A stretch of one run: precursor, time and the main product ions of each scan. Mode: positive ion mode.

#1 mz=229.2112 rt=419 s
strong (>30%): 103.075 117.090
medium (5-30%): 101.059 105.032 107.087 111.115 121.100 131.107 135.117 145.121 149.060 153.127 159.136 163.148 167.143 173.152 187.169 191.178

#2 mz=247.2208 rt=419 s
strong (>30%): 229.215
medium (5-30%): 89.061 91.063 95.085 103.074 109.103 117.092 119.090 125.129 131.101 144.052 159.138 163.151 167.137 173.130 173.157 221.143 230.216

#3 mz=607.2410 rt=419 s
strong (>30%): 105.032 163.074
medium (5-30%): 106.037 164.076 173.130 221.118 267.155 307.195 365.137 427.174 427.354 445.372 446.366 605.365
weak (<5%): 207.066 371.291 411.362 605.280

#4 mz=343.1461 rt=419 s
strong (>30%): 105.033 163.075
medium (5-30%): 106.034 116.984 164.077 184.921 231.168 275.289 304.240 308.262 327.251
weak (<5%): 121.105 132.100 139.143 157.061 217.193 289.244 303.226

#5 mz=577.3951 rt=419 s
strong (>30%): 397.345 398.349 575.411
medium (5-30%): 91.054 107.050 163.075 261.102 269.145 285.169 301.134 303.183 337.104 365.140 399.351 415.355 417.365 495.369 513.384

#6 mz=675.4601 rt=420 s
strong (>30%): 337.104 365.135
medium (5-30%): 133.086 163.076 297.186 338.101 360.178 366.134 387.239 482.347 640.457 641.466 657.421 659.467 666.968 672.429 672.486 673.438

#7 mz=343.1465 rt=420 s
strong (>30%): 163.074
medium (5-30%): 98.974 105.034 106.036 118.083 149.136 164.078 174.089 201.146 210.071 217.097 233.228 261.268 303.184 325.199 325.277 332.231 333.199

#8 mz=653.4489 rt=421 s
strong (>30%): 337.104
medium (5-30%): 95.083 133.086 177.111 227.129 311.256 338.109 339.109 365.134 366.140 387.237 421.243 520.779 644.957 645.949 647.357 647.433 650.387

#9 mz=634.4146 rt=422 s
strong (>30%): 631.240 631.449 631.952 632.452
medium (5-30%): 111.120 133.083 177.115 261.114 263.114 317.173 337.100 338.104 355.279 509.212 622.938 625.427 630.250 632.240

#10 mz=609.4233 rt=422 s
strong (>30%): 163.075 221.115 395.367
medium (5-30%): 105.032 119.087 133.084 145.099 164.078 173.128 177.108 369.132 396.368 411.362 531.386 600.924 601.418 603.411 607.377

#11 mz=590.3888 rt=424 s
strong (>30%): 587.424 587.925 588.426
medium (5-30%): 133.084 155.106 177.109 329.295 331.174 333.186 333.299 337.102 366.149 411.364 569.303 578.909 579.408 579.917 581.386

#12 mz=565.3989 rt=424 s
strong (>30%): 556.898 557.394
medium (5-30%): 102.069 133.085 177.112 221.136 222.141 245.143 261.109 285.278 329.300 333.185 413.289 458.784 557.899 559.374 559.872 560.385

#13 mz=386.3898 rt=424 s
strong (>30%): 368.386
medium (5-30%): 111.119 116.061 147.045 231.174 232.215 240.110 274.162 287.097 287.124 290.131 338.378 350.381 351.375 360.185 369.307 369.392 373.278

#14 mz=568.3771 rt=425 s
strong (>30%): 556.895 557.397 565.411 565.912 566.412
medium (5-30%): 111.114 131.071 133.085 177.106 329.305 333.190 421.228 462.269 553.429 557.896 559.371 559.878 560.374

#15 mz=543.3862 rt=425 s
strong (>30%): 124.079 133.085 534.882 535.385 535.887 537.363
medium (5-30%): 102.070 177.109 289.159 371.791 378.218 523.329 523.364 526.366 527.378 537.868 541.368 541.438

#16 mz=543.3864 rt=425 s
strong (>30%): 534.883 535.385 535.885 537.359
medium (5-30%): 133.085 166.087 177.112 289.161 333.186 339.716 428.264 436.771 439.250 507.364 525.369 526.370 537.862 538.365

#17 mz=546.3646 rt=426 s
strong (>30%): 534.883 535.385 537.862 543.397 543.898 544.400
medium (5-30%): 133.085 177.110 221.136 283.176 285.282 334.187 377.215 436.771 439.248 527.365 535.884 537.363

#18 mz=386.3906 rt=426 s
strong (>30%): 368.387
medium (5-30%): 96.088 101.064 117.098 153.124 159.063 193.187 200.059 246.027 274.129 283.183 333.348 335.210 338.379 345.683 351.382 369.388 371.398

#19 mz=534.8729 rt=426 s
strong (>30%): 107.052 133.087 143.111 171.103 221.138 285.278 295.686 309.183 436.770 497.380 523.833 526.369 526.867 527.369 531.849 532.360 532.836 533.336

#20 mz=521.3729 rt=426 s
strong (>30%): 512.868 513.372
medium (5-30%): 118.094 133.087 177.111 221.139 243.156 285.278 289.159 295.690 333.181 377.216 429.293 513.869 514.372 514.872 515.345 515.850

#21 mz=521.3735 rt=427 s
strong (>30%): 512.870 513.372
medium (5-30%): 102.066 133.085 177.112 415.262 417.239 504.356 513.874 514.376 515.348 515.849 516.352
weak (<5%): 199.123 285.275 327.759 329.303 514.878

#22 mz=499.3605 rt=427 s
strong (>30%): 490.858 491.358 493.335
medium (5-30%): 102.069 124.078 133.086 177.111 221.136 349.767 384.233 392.745 393.799 395.222 491.859 493.838 494.331 496.421
weak (<5%): 492.361

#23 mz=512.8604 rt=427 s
strong (>30%): 133.085 177.112 232.127 233.070 265.163 329.299 349.773 350.769 394.297 406.248 407.250 417.236 504.358 504.858 509.834 510.343 511.296 511.334

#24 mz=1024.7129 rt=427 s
strong (>30%): 133.089 155.114 201.126 205.161 286.976 295.223 299.006 345.243 473.259 506.285 551.220 552.364 687.669 704.808 728.873 818.905 823.509 832.433

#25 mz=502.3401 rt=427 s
strong (>30%): 490.858 491.359 491.861 493.333 499.369 499.871 500.376
medium (5-30%): 133.085 134.088 177.112 199.122 285.277 384.736 393.247 395.225 479.298 493.836 494.337

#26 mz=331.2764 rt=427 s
strong (>30%): 149.060
medium (5-30%): 95.085 105.033 106.034 109.101 150.065 163.055 171.121 231.074 288.683 300.682 313.270 314.273
weak (<5%): 151.060 241.124 275.256 315.177 329.199

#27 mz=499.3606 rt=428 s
strong (>30%): 490.858 491.359 493.336
medium (5-30%): 133.086 384.236 392.745 491.859 492.360 493.837
weak (<5%): 102.066 124.080 177.112 221.138 328.262 393.250 395.225 482.353 494.342

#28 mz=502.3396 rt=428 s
strong (>30%): 133.085 490.857 491.357 491.860 493.336 493.838 499.370 499.870 500.374
medium (5-30%): 177.107 243.148 295.690 333.192 377.214 392.749 395.227 492.360 494.338

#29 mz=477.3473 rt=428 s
strong (>30%): 468.844 469.344 471.323 471.823
medium (5-30%): 133.084 177.111 285.277 362.220 370.733 371.233 469.846 470.345 472.324
weak (<5%): 102.069 221.137 340.710 373.216 374.210

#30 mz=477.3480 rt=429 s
strong (>30%): 468.843 469.345 471.322
medium (5-30%): 133.085 285.277 329.298 362.223 370.733 460.330 469.848 470.353 471.822 472.332
weak (<5%): 177.111 349.768 362.731 373.711 475.295

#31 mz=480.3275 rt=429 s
strong (>30%): 468.844 469.345 469.848 471.322 471.824 477.358 477.856
medium (5-30%): 133.085 232.129 274.179 276.157 285.278 371.233 373.215 373.707 470.352 472.325 478.357

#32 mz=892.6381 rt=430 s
strong (>30%): 133.085 177.113 875.626
medium (5-30%): 113.137 129.069 195.116 265.164 285.276 301.141 397.247 529.323 855.560 876.635 877.647 878.627 890.636

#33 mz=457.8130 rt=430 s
strong (>30%): 446.830 447.331 449.309 449.810 455.345
medium (5-30%): 133.085 177.112 199.125 221.135 254.142 276.151 340.709 351.198 351.699 447.829 448.335 450.313 455.846

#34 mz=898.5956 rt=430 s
strong (>30%): 467.369 894.653 895.671 896.654
medium (5-30%): 155.099 165.102 167.106 215.144 229.192 300.238 326.279 431.273 439.745 479.317 802.286 877.629 883.444 895.567

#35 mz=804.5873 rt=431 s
strong (>30%): 787.578 788.580
medium (5-30%): 97.098 133.085 143.104 149.138 177.109 219.120 285.280 309.192 329.306 354.244 422.315 489.297 591.346 789.590 801.493 802.525

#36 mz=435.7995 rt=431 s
strong (>30%): 133.087 329.189 424.820 425.318 427.296 427.798 428.297
medium (5-30%): 254.142 285.278 318.201 329.301 329.687 352.177 416.297 425.819 428.799 433.335 433.830

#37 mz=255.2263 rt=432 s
strong (>30%): 135.116 139.112 219.210 237.220
medium (5-30%): 95.086 107.086 109.099 121.101 123.120 125.096 149.132 150.135 153.127 163.147 167.141 171.138 177.162 238.223

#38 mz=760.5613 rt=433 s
strong (>30%): 743.551 744.557
medium (5-30%): 131.071 133.086 177.111 221.137 285.277 329.305 330.308 353.215 397.247 547.334 745.565 758.453
weak (<5%): 241.254 265.162 373.338

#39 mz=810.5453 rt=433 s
strong (>30%): 337.106 806.616 807.609
medium (5-30%): 95.085 133.086 191.114 219.140 300.176 326.257 483.339 484.344 585.226 647.473 755.461 790.589 807.470 807.516 808.596

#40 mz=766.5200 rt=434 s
strong (>30%): 762.581 763.585
medium (5-30%): 227.153 307.264 366.137 411.351 449.304 745.578 746.571 763.502 764.585 764.735 764.801 764.980

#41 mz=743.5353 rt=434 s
strong (>30%): 111.116 133.084 155.074 177.112 221.137 265.166 269.247 285.279 286.283 329.305 353.212 397.240 441.260 547.327 593.460 699.525
medium (5-30%): 299.257 309.190

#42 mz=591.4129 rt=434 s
strong (>30%): 411.361
medium (5-30%): 412.363 413.371 429.370 591.422
weak (<5%): 95.086 430.378

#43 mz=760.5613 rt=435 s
strong (>30%): 743.549
medium (5-30%): 110.073 121.099 133.083 189.124 219.124 221.136 247.213 265.159 285.273 329.300 335.144 366.150 441.264 449.294 744.556 745.543 758.014

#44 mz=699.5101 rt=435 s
strong (>30%): 133.085 177.110 179.127 221.136 241.250 265.163 285.278 309.190 329.304 343.149 353.216 503.306 656.500
medium (5-30%): 125.137 161.115 239.145 441.271 696.455

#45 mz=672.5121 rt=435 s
strong (>30%): 655.497 656.502
medium (5-30%): 133.085 177.112 221.137 265.167 285.280 309.190 329.305 459.278 611.470 657.504
weak (<5%): 197.226 353.215 373.329 397.241 460.281 512.438

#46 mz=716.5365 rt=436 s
strong (>30%): 699.524 700.523
medium (5-30%): 111.116 133.085 177.112 191.175 221.132 265.165 285.279 309.188 329.307 397.235 415.244 441.266 485.306 503.300 611.474 701.525

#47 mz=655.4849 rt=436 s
strong (>30%): 117.090 133.085 177.113 221.138 241.249 285.278 329.304 459.279
medium (5-30%): 131.072 197.224 239.150 242.258 265.170 286.281 309.191 337.104 460.280 653.418

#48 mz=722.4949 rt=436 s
strong (>30%): 147.113 241.165 251.152 252.133 265.162 279.149 303.281 419.187 512.428 519.361 638.052 689.459 718.554 719.445 720.438 720.476 720.521 720.572

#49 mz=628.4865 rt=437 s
strong (>30%): 611.472
medium (5-30%): 133.086 177.111 221.138 265.163 285.278 309.191 329.303 415.252 612.474 613.482
weak (<5%): 178.114 197.225 241.253 286.281 353.218 373.331 416.255

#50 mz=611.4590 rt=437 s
strong (>30%): 133.086 177.111 221.138 265.165 285.277 327.197 329.300 415.254 567.446
medium (5-30%): 161.111 222.144 269.255 270.277 286.284 309.188 416.261 523.424 608.877

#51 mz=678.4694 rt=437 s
strong (>30%): 337.101 365.135 366.137
medium (5-30%): 107.085 164.075 183.101 255.157 338.108 339.112 389.147 473.314 493.687 623.477 658.457 674.525 675.546 676.487 676.894

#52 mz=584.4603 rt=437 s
strong (>30%): 567.445
medium (5-30%): 133.085 177.112 221.137 265.166 285.276 329.305 371.226 568.449 569.452
weak (<5%): 266.160 309.192 330.310 353.215 372.230 479.397 523.414 570.453

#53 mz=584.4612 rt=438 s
strong (>30%): 567.446
medium (5-30%): 133.086 177.111 285.278 329.304 371.226 568.449 569.454
weak (<5%): 197.224 221.138 241.250 265.165 283.174 309.189 327.197 330.306 372.233 523.416

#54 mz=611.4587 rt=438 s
strong (>30%): 111.116 131.067 133.085 177.112 221.137 277.182 283.270 285.279 309.185 329.304 415.253 416.342 431.387 567.446
medium (5-30%): 135.095 279.226 289.212 398.390

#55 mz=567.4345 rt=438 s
strong (>30%): 133.086 177.111 197.231 221.139 241.252 285.278 329.306 371.229
medium (5-30%): 111.118 117.092 155.179 265.167 283.177 286.279 327.201 372.233 435.375 523.417

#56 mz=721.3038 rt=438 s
strong (>30%): 105.032 177.090 365.133
medium (5-30%): 123.044 163.070 178.094 232.077 250.086 340.916 377.197 378.193 379.195 435.333 578.288 642.436 666.937 717.456 718.374

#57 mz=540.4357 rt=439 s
strong (>30%): 523.420
medium (5-30%): 133.085 177.110 285.278 327.200 329.301 524.424 525.427
weak (<5%): 197.225 221.136 241.253 286.280 330.306 435.364 479.391

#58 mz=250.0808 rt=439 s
strong (>30%): 232.075
medium (5-30%): 105.033 147.043 151.053 176.061 178.076 203.072 204.080 205.084 233.078 250.084
weak (<5%): 139.040 157.028 169.064 177.065 201.054 202.064 206.095

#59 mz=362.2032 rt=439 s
strong (>30%): 163.075 203.073 204.079 232.074 250.086
medium (5-30%): 105.033 106.036 151.095 164.078 176.061 177.069 233.077 251.088 337.202
weak (<5%): 157.029 178.072 202.066 205.081

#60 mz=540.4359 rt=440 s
strong (>30%): 523.420
medium (5-30%): 133.085 177.111 221.137 285.277 327.201 329.304 524.423 525.423
weak (<5%): 241.251 265.163 328.204 330.306 479.394

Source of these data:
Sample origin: Homo sapiens
Mass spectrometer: maXis
Material: skin swab
Study: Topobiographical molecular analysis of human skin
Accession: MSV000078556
